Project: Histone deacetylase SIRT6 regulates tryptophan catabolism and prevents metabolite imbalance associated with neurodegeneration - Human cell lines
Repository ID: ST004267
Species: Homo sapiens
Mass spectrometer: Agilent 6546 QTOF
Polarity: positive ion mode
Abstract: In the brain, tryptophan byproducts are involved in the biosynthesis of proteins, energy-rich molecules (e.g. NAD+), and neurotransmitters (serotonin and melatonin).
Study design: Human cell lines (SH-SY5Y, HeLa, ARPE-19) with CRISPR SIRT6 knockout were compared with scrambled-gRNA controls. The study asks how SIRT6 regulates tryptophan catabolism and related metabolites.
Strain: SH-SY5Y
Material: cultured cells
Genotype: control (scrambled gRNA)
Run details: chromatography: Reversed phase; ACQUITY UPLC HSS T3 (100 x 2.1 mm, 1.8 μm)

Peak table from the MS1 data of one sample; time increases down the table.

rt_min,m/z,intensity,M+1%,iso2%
2.60,481.153,9.3e4,22,-
2.60,372.082,9.1e4,18,-
2.60,394.065,4.3e4,-,-
2.60,459.171,3.9e4,-,-
2.60,503.134,3.3e4,-,-
2.60,416.046,2.5e4,-,-
2.60,144.101,2.4e4,-,-
2.60,472.239,1.8e4,-,-
2.60,202.118,1.3e4,-,-
2.60,525.117,1.3e4,-,-
2.62,215.138,6.9e4,14,-
2.62,382.121,2.4e4,-,-
2.62,279.100,2.4e4,-,-
2.62,329.181,1.7e4,-,-
2.62,248.998,1.3e4,-,-
2.62,264.013,1.3e4,-,-
2.65,189.123,6.5e4,-,-
2.65,618.871,1.6e4,-,-
2.65,653.887,1.3e4,-,-
2.67,312.120,9.7e4,-,-
2.67,203.081,5.3e4,23,-
2.67,256.820,5.0e4,-,-
2.67,243.073,4.1e4,-,-
2.67,338.118,3.5e4,-,-
2.67,184.058,2.9e4,-,-
2.67,265.111,2.4e4,24,-
2.67,233.099,2.2e4,-,-
2.67,265.055,2.1e4,-,-
2.67,208.890,1.8e4,-,-
2.67,142.900,1.6e4,-,-
2.67,265.085,1.5e4,-,-
2.69,140.903,8.9e4,-,-
2.69,198.052,3.9e4,-,-
2.69,218.981,3.7e4,-,-
2.69,104.107,3.4e4,-,-
2.69,98.919,2.2e4,-,-
2.69,181.025,2.1e4,-,-
2.69,372.737,1.8e4,-,-
2.69,303.144,1.7e4,-,-
2.69,451.092,1.5e4,-,-
